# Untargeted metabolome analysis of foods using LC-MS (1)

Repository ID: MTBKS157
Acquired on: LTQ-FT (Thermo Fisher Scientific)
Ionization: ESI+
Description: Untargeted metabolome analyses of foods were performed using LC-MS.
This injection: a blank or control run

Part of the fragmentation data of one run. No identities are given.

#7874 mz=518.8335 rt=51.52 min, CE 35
strong (>30%): 313.180 510.523 381.011 271.204 500.082
medium (5-30%): 351.971 297.138

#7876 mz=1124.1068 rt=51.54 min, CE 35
strong (>30%): 1086.055 1088.259
medium (5-30%): 997.977

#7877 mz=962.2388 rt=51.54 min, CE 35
strong (>30%): 920.552 944.478
medium (5-30%): 908.926 849.555

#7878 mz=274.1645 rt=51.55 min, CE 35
strong (>30%): 256.975
medium (5-30%): 239.083
weak (<5%): 255.895 211.182 169.063 224.954

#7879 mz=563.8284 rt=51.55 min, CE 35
strong (>30%): 534.423 545.224 462.550 504.228 547.595 371.099 546.484 520.788 483.168 327.048 287.208 450.436
medium (5-30%): 375.054 208.985

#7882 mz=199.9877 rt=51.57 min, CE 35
strong (>30%): 158.869
medium (5-30%): 182.125 176.956 140.103
weak (<5%): 121.936 98.069 94.057 179.147 125.167 130.120 103.069 108.005 170.159 74.994

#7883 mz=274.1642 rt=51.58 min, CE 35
strong (>30%): 257.110
medium (5-30%): 238.873
weak (<5%): 169.165 225.227 210.974

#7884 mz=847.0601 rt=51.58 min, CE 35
strong (>30%): 747.017
medium (5-30%): 829.294 716.921 637.187 762.893 800.741 827.959 806.858

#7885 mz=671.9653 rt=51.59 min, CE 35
strong (>30%): 661.418
medium (5-30%): 573.399 639.172 586.163 630.153 635.849 653.348 654.870
weak (<5%): 596.819

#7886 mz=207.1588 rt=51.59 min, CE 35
strong (>30%): 151.024 132.952 145.053
medium (5-30%): 88.916 189.010 119.158
weak (<5%): 178.998 185.075 162.814 166.956 186.133 94.887 110.866

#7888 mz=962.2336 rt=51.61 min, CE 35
strong (>30%): 813.378 943.766 944.772 925.687

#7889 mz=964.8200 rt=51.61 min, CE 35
strong (>30%): 961.987 946.029 713.256 923.026 927.915
medium (5-30%): 545.379 813.275 594.494

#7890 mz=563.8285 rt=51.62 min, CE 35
strong (>30%): 277.814 543.358 433.175 377.038 546.662 518.257 439.503
medium (5-30%): 488.098

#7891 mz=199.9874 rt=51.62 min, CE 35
strong (>30%): 158.844
weak (<5%): 176.639

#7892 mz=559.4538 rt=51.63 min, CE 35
strong (>30%): 540.997 496.400 513.138 527.943 518.996 529.006 478.906 514.213 542.231 485.583 531.878
medium (5-30%): 533.650 316.872 237.251

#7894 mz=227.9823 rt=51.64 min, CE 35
strong (>30%): 186.933
medium (5-30%): 210.101 209.046
weak (<5%): 185.076 181.948 170.193 207.081 171.114

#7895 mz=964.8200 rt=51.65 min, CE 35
strong (>30%): 946.591

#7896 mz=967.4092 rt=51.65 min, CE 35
strong (>30%): 913.790 846.488 911.436 851.193
medium (5-30%): 497.681

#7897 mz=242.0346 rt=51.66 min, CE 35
strong (>30%): 200.849
medium (5-30%): 224.135 225.092 182.957 213.855
weak (<5%): 217.907 174.136 196.215 195.219 227.036 167.217

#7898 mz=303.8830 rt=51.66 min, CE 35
strong (>30%): 262.812
medium (5-30%): 285.136 280.920 292.030 287.071 283.320 262.136 286.027
weak (<5%): 255.177 295.023 275.764 242.948 257.132 281.714

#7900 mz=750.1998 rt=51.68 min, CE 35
strong (>30%): 740.350 732.736 696.787 585.613 606.168 680.422 719.695 712.398
medium (5-30%): 498.173 690.043 458.007 733.790 705.891 227.041

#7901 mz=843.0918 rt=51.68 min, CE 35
strong (>30%): 722.230 349.209 799.469 811.283 768.966
medium (5-30%): 538.910 806.282

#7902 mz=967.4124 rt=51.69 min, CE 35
strong (>30%): 936.024 958.662 957.676 949.794
medium (5-30%): 828.389 879.136 742.457 298.246

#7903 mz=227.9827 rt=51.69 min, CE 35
strong (>30%): 186.889
medium (5-30%): 192.134 210.225 209.249 170.043 130.053
weak (<5%): 207.145 211.160

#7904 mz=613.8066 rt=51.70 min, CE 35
strong (>30%): 594.965 578.163 595.727 604.892 572.448 392.216 545.908 577.113
medium (5-30%): 599.507 605.502 575.163 430.099 529.521 470.311

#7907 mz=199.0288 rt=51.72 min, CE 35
strong (>30%): 181.062 157.989 107.023
medium (5-30%): 96.963 163.006 83.016 71.934 138.989 85.921 123.068 142.906 108.114 126.125 135.061

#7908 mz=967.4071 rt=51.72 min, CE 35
strong (>30%): 432.965 458.666 879.617 931.141

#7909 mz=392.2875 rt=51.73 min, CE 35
strong (>30%): 148.954 280.106 374.395 279.072 149.852
medium (5-30%): 357.145 120.843 375.271 322.984 347.253 361.389 313.147 356.349 207.063

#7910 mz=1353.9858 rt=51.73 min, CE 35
strong (>30%): 1332.242 1317.353
medium (5-30%): 1335.346

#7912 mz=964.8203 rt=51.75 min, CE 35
strong (>30%): 840.766 905.542 423.134 857.383
medium (5-30%): 910.185 806.190 595.209

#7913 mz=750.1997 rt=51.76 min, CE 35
strong (>30%): 731.721 708.460 732.728 729.780 711.490 706.070 662.442 394.161
medium (5-30%): 632.876

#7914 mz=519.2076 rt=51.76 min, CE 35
strong (>30%): 497.238 482.705 473.193 279.014 454.883 500.798 269.010 477.921 305.729 344.846 281.043 340.919
medium (5-30%): 251.082 455.939

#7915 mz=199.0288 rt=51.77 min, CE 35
strong (>30%): 158.066 97.064
medium (5-30%): 99.858 94.892 153.008 110.921 179.950 140.859 140.126 92.906
weak (<5%): 93.924 122.068

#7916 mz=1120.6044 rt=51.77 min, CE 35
strong (>30%): 801.706 950.369
medium (5-30%): 367.154 1082.208

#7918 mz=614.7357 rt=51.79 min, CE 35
strong (>30%): 588.550 565.982 573.147 579.073 597.629 596.986 596.155
medium (5-30%): 551.268 577.587 441.138 509.950 568.610 484.934 472.488

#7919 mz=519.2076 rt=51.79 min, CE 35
strong (>30%): 455.024 501.582 500.668 281.165 485.704 391.180
medium (5-30%): 298.980 492.347 431.030 422.923 334.210 295.070

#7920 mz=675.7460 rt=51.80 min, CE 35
strong (>30%): 665.947 626.914 610.975 640.051 625.226 579.125 639.301 598.163 659.265
medium (5-30%): 657.309 641.081

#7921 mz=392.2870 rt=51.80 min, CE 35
strong (>30%): 280.022 374.274 343.140 148.947 338.924 356.257 260.899 300.965
medium (5-30%): 121.139 328.990 357.188 166.990 159.113 374.999

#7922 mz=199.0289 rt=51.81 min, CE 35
strong (>30%): 180.948 157.971 111.001 107.052 120.882 96.976
medium (5-30%): 83.000 99.975 125.060 163.042 84.868 69.007 71.065 98.108

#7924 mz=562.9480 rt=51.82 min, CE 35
strong (>30%): 545.147
medium (5-30%): 550.861 397.326 544.352 406.377 488.804 553.663 450.689 500.078 386.256 505.144 506.889 502.381 518.827

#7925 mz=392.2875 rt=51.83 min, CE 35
strong (>30%): 279.902 148.977 167.065 150.041 261.175 375.002 168.087
medium (5-30%): 374.237 356.942 260.206 232.802 376.455 261.931 181.090

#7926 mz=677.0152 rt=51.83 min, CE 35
strong (>30%): 644.110 660.028 576.513 640.339 641.258
medium (5-30%): 631.243 607.073 619.369 634.649 609.784

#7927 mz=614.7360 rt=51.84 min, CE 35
strong (>30%): 596.003 569.302 596.927
medium (5-30%): 299.082

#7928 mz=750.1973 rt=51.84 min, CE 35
strong (>30%): 731.675
medium (5-30%): 393.831 438.434 733.706

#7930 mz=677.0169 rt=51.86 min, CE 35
strong (>30%): 538.069 632.109 659.134
medium (5-30%): 628.827

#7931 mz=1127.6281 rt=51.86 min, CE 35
strong (>30%): 387.262 625.016

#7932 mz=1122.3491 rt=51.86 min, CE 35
strong (>30%): 990.158 889.951 991.172
medium (5-30%): 878.357 789.667 314.852 778.203 790.302 666.097 779.259 890.733 1007.860 625.135 1104.398

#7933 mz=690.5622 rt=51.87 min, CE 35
strong (>30%): 655.415 643.991 672.347 646.863 673.053 516.226 687.279 670.332
medium (5-30%): 561.912

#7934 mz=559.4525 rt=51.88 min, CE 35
strong (>30%): 335.452 540.143 171.389 317.247

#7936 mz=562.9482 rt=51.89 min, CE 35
strong (>30%): 516.988 544.672 539.811 443.665 501.184 553.316
medium (5-30%): 283.269 434.052 340.376 394.172 427.155 268.959 422.362 472.929

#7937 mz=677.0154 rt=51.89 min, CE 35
strong (>30%): 631.192 610.891 657.990 659.049
medium (5-30%): 544.185 534.144 570.213 670.879 464.441 654.753

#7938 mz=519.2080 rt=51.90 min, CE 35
strong (>30%): 511.034 403.076 294.208
medium (5-30%): 462.748

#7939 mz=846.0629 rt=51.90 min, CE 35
strong (>30%): 742.472 533.807 824.561 756.828 530.903 828.016 831.355
medium (5-30%): 790.832 674.879 818.863 629.895 510.534

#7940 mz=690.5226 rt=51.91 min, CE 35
strong (>30%): 680.850 645.100 408.310 571.537 299.296 632.319 643.678
medium (5-30%): 577.044 651.466 273.901 652.069 567.357 593.698

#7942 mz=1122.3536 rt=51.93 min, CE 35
strong (>30%): 990.080 990.829 678.310 878.005
medium (5-30%): 878.900 858.253 1102.324 893.821 778.270 766.562 820.597 991.540 1057.465 890.031

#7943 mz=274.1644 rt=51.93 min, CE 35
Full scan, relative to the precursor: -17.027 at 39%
strong (>30%): 257.000
medium (5-30%): 239.143
weak (<5%): 243.006 215.034 233.219 213.917 210.886

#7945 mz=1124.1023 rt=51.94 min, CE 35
strong (>30%): 951.158 515.221 1095.720 991.970
medium (5-30%): 779.502 891.697 555.285 985.433 476.810 548.368

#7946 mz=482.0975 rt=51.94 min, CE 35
strong (>30%): 464.903 461.236 404.816 347.884 336.263 283.188 443.047
medium (5-30%): 379.402 463.983 438.222 284.805 299.343 435.839 354.143

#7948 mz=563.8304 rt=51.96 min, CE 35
strong (>30%): 541.802 443.382 491.366 527.450 517.311 514.822 494.851 166.840
medium (5-30%): 466.032 483.058 545.434 546.760 522.886 499.811

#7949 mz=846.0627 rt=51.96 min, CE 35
strong (>30%): 778.913 826.941 681.943 690.413 685.345 511.115 734.749
